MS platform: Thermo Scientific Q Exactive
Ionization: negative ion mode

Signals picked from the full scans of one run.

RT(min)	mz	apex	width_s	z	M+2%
3.92	297.280	3.8e4	44	-	-
3.92	136.017	3.7e4	47	-	-
3.93	134.025	1.1e5	34	-	-
3.93	328.110	5.5e4	12	-	-
3.93	381.374	4.6e4	28	-	-
3.93	122.976	4.2e4	37	-	-
3.93	161.108	3.8e4	26	-	-
3.94	98.949	3.3e5	14	-	-
3.94	223.029	1.1e5	28	-	-
3.94	100.946	1.0e5	14	-	-
3.94	329.923	6.5e4	25	-	-
3.94	255.103	5.7e4	10	-	-
3.94	87.003	4.8e4	15	-	-
3.94	182.989	4.4e4	94	-	-
3.95	81.046	1.7e5	32	-	-
3.95	141.011	9.0e4	31	-	-
3.95	115.007	8.2e4	45	-	-
3.95	257.925	5.9e4	35	-	-
3.95	196.025	4.6e4	44	-	-
3.95	163.113	4.3e4	23	-	-
3.96	167.061	4.2e5	8	1	-
3.96	330.919	3.0e5	25	1	38
3.96	297.244	2.5e5	21	-	-
3.96	162.056	2.1e5	17	-	-
3.96	258.921	2.1e5	40	-	-
3.96	367.358	9.8e4	44	1	-
3.96	391.289	7.0e4	23	-	-
3.96	107.050	6.8e4	22	-	-
3.96	152.884	5.0e4	7	-	-
3.96	150.887	4.7e4	9	-	-
3.96	259.921	4.1e4	31	-	-
3.97	132.082	6.1e4	12	-	-
3.97	203.083	5.0e4	13	-	-
3.98	213.015	8.2e4	25	-	-
3.98	276.978	7.1e4	12	-	-
3.98	160.954	6.4e4	36	-	-
3.98	108.022	6.0e4	29	-	-
3.98	249.088	5.6e4	9	-	-
3.98	108.046	5.5e4	31	-	-
3.98	161.036	5.4e4	19	-	-
3.98	255.365	4.9e4	16	-	-
3.98	255.104	4.8e4	10	-	-
3.98	180.030	4.5e4	42	-	-
3.98	152.002	3.6e4	10	-	-
3.99	185.155	1.7e5	15	-	-
3.99	293.180	1.6e5	20	1	-
3.99	421.227	1.4e5	21	1	-
3.99	110.976	1.1e5	17	-	-
3.99	309.175	1.0e5	30	1	-
3.99	147.012	5.4e4	19	-	-
3.99	279.163	5.2e4	21	-	-
3.99	213.964	4.0e4	15	-	-
4.00	248.080	8.1e4	20	-	-
4.00	181.992	6.9e4	23	-	-
4.00	191.980	6.2e4	8	-	-
4.00	199.007	5.8e4	22	-	-
4.00	96.960	5.6e4	21	-	-
4.00	133.992	4.7e4	17	-	-
4.00	321.211	3.8e4	14	-	-
4.00	140.986	3.7e4	11	-	-
4.00	337.206	3.6e4	35	-	-
4.00	243.054	3.6e4	5	-	-
4.01	166.051	3.1e5	8	-	-
4.01	173.004	1.3e5	6	-	-
4.01	248.034	5.4e4	10	-	-
4.01	353.201	5.2e4	20	-	-
4.01	201.104	4.7e4	5	-	-
4.01	241.039	4.2e4	5	-	-
4.02	87.009	3.4e5	13	-	-
4.02	365.247	1.8e5	7	-	-
4.02	84.009	1.4e5	11	-	-
4.02	97.965	1.3e5	6	-	-
4.02	295.228	8.4e4	12	-	-
4.02	143.062	7.5e4	19	-	-
4.02	300.115	7.5e4	7	-	-
4.02	124.984	5.4e4	3	-	-
4.02	329.153	5.1e4	7	-	-
4.02	135.945	4.8e4	16	-	-
4.02	255.197	4.7e4	8	-	-
4.02	463.284	4.4e4	5	-	-
4.02	167.035	3.7e4	26	-	-
4.04	169.098	3.9e5	6	-	-
4.04	217.062	3.9e5	6	-	-
4.04	173.072	2.7e5	6	-	-
4.04	142.087	2.6e5	7	-	-
4.04	393.278	2.4e5	7	1	30
4.04	327.077	2.2e5	10	-	-
4.04	333.092	2.0e5	5	-	-
4.04	299.260	1.4e5	6	-	-
4.04	372.304	1.1e5	6	-	-
4.04	367.244	9.2e4	7	-	-
4.04	144.035	8.1e4	8	-	-
4.04	241.181	7.0e4	7	-	-
4.04	212.129	7.0e4	7	-	-
4.04	131.071	6.8e4	22	-	-
4.04	200.093	6.7e4	6	-	-
4.04	254.071	5.6e4	7	-	-
4.04	291.210	5.6e4	4	-	-
4.04	146.032	5.3e4	7	-	-
4.04	117.983	5.3e4	9	-	-
4.04	253.145	5.2e4	5	-	-
4.04	237.044	5.2e4	4	-	-
4.04	170.051	4.9e4	9	-	-
4.04	319.241	4.6e4	4	-	-
4.04	267.197	4.0e4	5	-	-
4.04	119.980	3.5e4	12	-	-
4.04	117.046	3.5e4	22	-	-
4.07	89.970	4.1e5	7	-	-
4.07	146.061	3.4e5	6	1	-
4.07	254.023	3.0e5	6	-	-
4.07	255.055	2.9e5	7	-	-
4.07	162.020	2.9e5	7	-	-
4.07	125.946	2.8e5	7	-	-
4.07	248.980	2.8e5	7	-	-
4.07	123.949	2.6e5	7	-	-
4.07	93.035	2.5e5	13	-	-
4.07	329.483	2.5e5	4	-	-
4.07	233.003	2.4e5	6	-	-
4.07	328.485	2.4e5	4	-	-
4.07	301.983	2.0e5	7	-	-
4.07	229.044	2.0e5	4	-	-
4.07	199.970	1.8e5	7	-	-
4.07	462.990	1.7e5	7	-	-
4.07	250.977	1.6e5	7	-	-
4.07	303.980	1.6e5	7	-	-
4.07	246.983	1.5e5	7	-	-
4.07	106.923	1.5e5	7	-	-
4.07	136.040	1.4e5	11	-	-
4.07	149.061	1.4e5	6	-	-
4.07	165.019	1.3e5	14	-	-
4.07	108.920	1.3e5	7	-	-
4.07	409.093	1.3e5	6	-	-
4.07	464.987	1.1e5	7	-	-
4.07	313.095	1.1e5	6	-	-
4.07	131.038	1.1e5	6	-	-
4.07	460.993	1.1e5	7	-	-
4.07	213.150	9.9e4	6	-	-
4.07	446.107	8.9e4	6	-	-
4.07	257.052	8.8e4	8	-	-
4.07	91.967	8.3e4	9	-	-
4.07	299.986	8.2e4	6	-	-
4.07	127.944	7.8e4	7	-	-
4.07	227.166	6.7e4	6	-	-
4.07	311.223	6.4e4	7	-	-
4.07	118.066	6.0e4	5	-	-
4.07	178.950	5.8e4	6	-	-
4.07	150.056	5.7e4	14	-	-
4.07	92.051	4.6e4	6	-	-
4.07	189.067	4.5e4	16	-	-
4.07	176.953	4.4e4	6	-	-
4.07	168.057	3.7e4	25	-	-
4.09	219.078	4.0e5	6	-	-
4.09	164.035	3.4e5	6	-	-
4.09	195.089	2.8e5	4	-	-
4.09	116.051	2.5e5	9	-	-
4.09	171.103	2.4e5	12	-	-
4.09	217.043	1.9e5	6	-	-
4.09	271.228	1.8e5	6	-	-
4.09	283.097	1.7e5	4	-	-
4.09	183.041	1.6e5	4	-	-
4.09	156.030	1.6e5	6	-	-
4.09	279.099	1.4e5	4	-	-
4.09	188.035	1.4e5	9	-	-
4.09	433.333	1.4e5	6	-	-
4.09	267.091	1.2e5	9	-	-
4.09	137.083	1.1e5	9	-	-
4.09	124.040	1.1e5	7	-	-
4.09	154.051	1.0e5	6	-	-
4.09	165.056	9.2e4	7	-	-
4.09	333.112	8.7e4	7	-	-
4.09	185.118	8.0e4	7	-	-
4.09	187.134	7.3e4	7	-	-
4.09	199.134	7.0e4	7	-	-
4.09	184.052	6.8e4	13	-	-
4.09	324.136	6.1e4	12	-	-
4.09	140.035	6.1e4	6	-	-
4.09	215.015	5.9e4	12	-	-
4.09	285.208	5.5e4	7	-	-
4.09	155.108	5.0e4	31	-	-
4.09	313.239	4.7e4	8	-	-
4.09	466.984	4.6e4	6	-	-
4.09	111.009	3.9e4	13	-	-
4.09	201.113	3.5e4	7	-	-
4.12	247.120	3.8e5	6	-	-
4.12	165.078	1.9e5	7	-	-
4.12	85.029	1.8e5	19	-	-
4.12	71.014	1.3e5	104	-	-
4.12	263.115	9.5e4	6	-	-
4.12	299.092	6.5e4	6	-	-
4.12	297.135	5.5e4	6	-	-
4.12	122.072	5.3e4	6	-	-
4.12	110.025	3.5e4	22	-	-
4.14	844.564	3.7e4	6	-	-
4.17	95.980	1.2e5	21	-	-
4.17	342.080	1.1e5	10	-	-
4.17	132.900	8.7e4	18	-	-
4.17	156.001	8.1e4	44	-	-
4.17	193.108	7.3e4	6	-	-
4.17	137.892	6.0e4	15	-	-
4.17	115.004	6.0e4	38	-	-
4.17	344.077	4.1e4	7	-	-
4.17	120.017	4.1e4	27	-	-
4.17	840.577	3.8e4	6	-	-
4.19	76.970	2.7e5	24	-	-
4.19	210.932	2.4e5	15	-	-
4.19	179.038	2.4e5	62	-	-
4.19	135.895	2.1e5	18	-	-
4.19	312.909	2.0e5	16	1	38
4.19	119.947	1.7e5	15	-	-
4.19	96.977	8.3e4	21	-	-
4.19	146.966	8.0e4	9	-	-
4.19	99.006	7.7e4	21	-	-
4.19	172.958	7.5e4	18	-	-
4.19	209.934	6.5e4	15	-	-
4.19	194.906	6.0e4	24	-	-
4.19	121.944	5.9e4	13	-	-
4.19	816.576	5.3e4	10	1	-
4.19	311.913	5.3e4	13	-	-
4.19	80.965	4.8e4	116	-	-
4.19	221.053	4.7e4	19	-	-
4.22	187.051	2.0e5	7	-	-
4.22	74.962	5.6e4	19	-	-
4.22	166.984	4.8e4	37	-	-
4.22	225.026	4.8e4	12	-	-
4.22	94.951	3.8e4	19	-	-
4.24	276.978	1.8e5	15	-	-
4.24	329.923	1.4e5	16	-	-
4.24	175.001	9.9e4	19	-	-
4.24	278.975	8.1e4	13	-	-
4.24	792.533	5.6e4	10	1	-
4.24	300.968	5.0e4	16	-	-
4.24	222.991	4.7e4	18	-	-
4.24	275.982	4.1e4	15	-	-
4.26	258.921	3.4e5	18	-	-
4.26	173.004	2.5e5	37	-	-
4.26	130.996	1.2e5	27	-	-
4.26	257.925	7.6e4	19	-	-
4.26	236.033	4.5e4	12	-	-
4.26	232.925	4.3e4	25	-	-
4.26	154.881	3.6e4	15	-	-
4.29	181.062	2.9e5	9	-	-
4.29	98.967	2.9e5	41	-	-
4.29	116.004	2.0e5	62	-	-
4.29	276.932	1.7e5	18	-	-
4.29	150.887	1.2e5	16	-	-
4.29	152.884	1.1e5	16	-	-
4.29	110.899	1.0e5	41	-	-
4.29	92.957	4.7e4	13	-	-
4.29	254.939	4.5e4	41	-	-
4.29	275.936	4.1e4	16	-	-
4.29	119.035	3.8e4	67	-	-
4.31	128.999	1.8e5	34	-	-
4.31	108.902	1.4e5	55	-	-
4.31	252.942	1.1e5	68	-	-
4.31	252.055	9.6e4	46	-	-
4.31	259.921	5.1e4	18	-	-
4.31	182.003	4.8e4	103	-	-
4.31	220.971	4.4e4	37	-	-
4.31	156.999	4.2e4	52	-	-
4.34	118.001	1.3e5	61	-	-
4.34	226.005	7.2e4	70	-	-
4.34	174.964	6.0e4	56	-	-
4.34	250.982	5.9e4	21	-	-
4.34	92.899	4.5e4	25	-	-
4.34	78.986	3.9e4	12	-	-
4.36	222.011	1.2e5	63	-	-
4.36	171.004	1.0e5	61	-	-
4.39	224.008	1.5e5	71	-	-
4.39	105.038	1.1e5	63	-	-
4.39	184.000	4.9e4	124	-	-
4.39	237.003	4.3e4	110	-	-
4.44	172.088	1.7e5	41	1	-
4.44	169.007	1.0e5	70	-	-
4.44	202.929	4.7e4	49	-	-
4.46	198.935	8.5e4	62	-	-
4.49	216.078	1.4e5	40	-	-
4.49	149.055	3.5e4	60	-	-
4.54	124.052	2.3e5	10	-	-
4.54	235.006	3.4e4	106	-	-
4.61	205.062	3.4e5	9	1	-
4.61	146.025	3.3e5	92	1	-
4.61	187.051	1.1e5	10	-	-
4.61	241.039	6.2e4	7	-	-
4.63	157.998	3.5e4	53	-	-
4.63	118.970	3.5e4	115	-	-
4.66	148.041	3.5e5	145	-	-
4.76	109.041	1.6e5	44	-	-
4.76	136.040	5.9e4	16	-	-
4.76	342.500	3.4e4	72	-	-
4.78	242.177	3.4e4	34	-	-
4.85	158.046	2.4e5	13	-	-
4.85	283.084	5.3e4	27	-	-
4.90	305.115	4.9e4	24	-	-
4.90	343.499	4.1e4	66	-	-
4.93	184.062	8.4e4	25	-	-
4.93	514.285	3.5e4	54	-	-
4.95	335.126	1.5e5	25	1	-
4.98	371.102	7.6e4	28	-	-
5.00	106.041	4.0e5	10	-	-
5.22	173.004	1.3e5	7	-	-
5.25	703.501	3.8e4	31	-	-
5.32	179.038	1.0e5	7	-	-
5.37	651.497	3.8e4	34	-	-
5.39	980.014	3.4e4	24	-	-
5.42	140.923	4.7e4	7	-	-
5.42	142.919	4.4e4	7	-	-
5.47	173.004	1.4e5	19	-	-
5.54	301.108	6.4e4	29	-	-
5.54	732.998	3.4e4	35	-	-
5.57	511.999	3.8e4	60	-	-
5.59	729.338	4.0e4	10	-	-
5.64	698.662	4.6e4	35	-	-
5.66	143.028	4.7e4	16	-	-
5.66	70.965	4.6e4	21	-	-
5.66	759.501	4.4e4	39	-	-
5.69	729.005	4.5e4	26	-	-
5.69	649.500	3.8e4	67	-	-
5.69	841.335	3.7e4	32	-	-
5.71	141.030	4.5e4	21	-	-
5.71	948.007	3.7e4	60	-	-
5.71	651.496	3.6e4	13	-	-
5.74	333.110	3.8e4	31	-	-
5.76	335.125	1.5e5	29	1	-
5.78	728.672	4.0e4	15	-	-
5.78	623.331	3.8e4	26	-	-
5.78	943.513	3.6e4	17	-	-
5.81	705.499	3.5e4	10	-	-
5.81	732.998	3.4e4	10	-	-
5.83	639.002	5.0e4	22	-	-
5.83	494.484	4.5e4	33	-	-
5.83	819.673	4.3e4	22	-	-
5.83	489.990	3.9e4	13	-	-
5.83	512.998	3.6e4	13	-	-
5.86	371.102	7.1e4	29	-	-
5.91	650.498	4.4e4	62	-	-
5.95	702.504	3.5e4	15	-	-
5.98	799.343	4.0e4	48	-	-
5.98	837.673	3.6e4	16	-	-
6.00	819.007	5.4e4	10	-	-
6.00	644.327	4.0e4	35	-	-
6.00	691.340	3.9e4	16	-	-
6.00	497.993	3.7e4	10	-	-
6.00	180.947	3.4e4	104	-	-
6.03	918.509	5.0e4	45	-	-
6.03	430.317	3.5e4	7	-	-
6.05	391.653	5.7e4	29	-	-
6.05	395.275	4.5e4	78	-	-
6.05	555.323	4.0e4	33	-	-
6.05	465.652	3.7e4	16	-	-
6.07	929.007	4.6e4	45	-	-
6.07	804.668	4.0e4	16	-	-
6.07	941.016	3.8e4	32	-	-
6.07	521.984	3.4e4	44	-	-
6.10	500.655	4.3e4	13	-	-
6.12	70.927	6.4e4	32	-	-
6.12	142.919	6.0e4	25	-	-
6.12	143.970	4.7e4	57	-	-
6.15	693.670	4.6e4	16	-	-
6.15	627.991	4.4e4	76	-	-
6.15	836.343	4.3e4	22	-	-
6.17	703.501	6.2e4	22	-	-
6.17	269.213	3.4e4	16	-	-
6.19	589.993	6.1e4	22	-	-
6.19	467.982	5.4e4	45	-	-
6.19	604.332	4.9e4	36	-	-
6.19	355.485	4.2e4	61	-	-
6.22	696.333	5.0e4	43	-	-
6.24	98.949	4.0e4	9	-	-
6.27	106.041	4.0e5	6	-	-
6.27	205.047	1.5e5	44	-	-
6.27	227.087	7.3e4	22	-	-
6.27	758.502	6.6e4	68	-	-
6.27	747.670	6.3e4	19	-	-
6.27	205.040	5.4e4	22	-	-
6.27	624.663	5.1e4	48	-	-
6.27	254.971	4.8e4	61	-	-
6.27	821.005	4.5e4	13	-	-
6.27	494.484	4.3e4	17	-	-
6.27	788.000	4.0e4	52	-	-
6.27	387.479	3.9e4	11	-	-
6.29	122.061	4.2e5	40	-	-
6.29	916.512	6.9e4	75	2	-
6.29	944.512	5.7e4	23	-	-
6.29	367.244	5.0e4	54	-	-
6.31	390.988	5.4e4	7	-	-
6.34	837.674	6.8e4	24	-	-
6.34	756.506	5.5e4	77	-	-
6.36	168.136	9.1e4	34	-	-
6.36	945.511	7.4e4	29	-	-
6.36	704.501	5.6e4	66	-	-
6.36	121.053	4.9e4	21	-	-
6.36	424.992	4.9e4	11	-	-
6.36	497.992	4.5e4	11	-	-
6.36	818.342	4.3e4	10	-	-
6.38	765.339	9.4e4	36	-	-
6.38	733.998	6.2e4	16	-	-
6.38	948.007	5.8e4	20	-	-
6.41	154.062	1.3e5	46	-	-
6.41	876.004	6.1e4	34	-	-
6.41	89.043	5.4e4	40	-	-
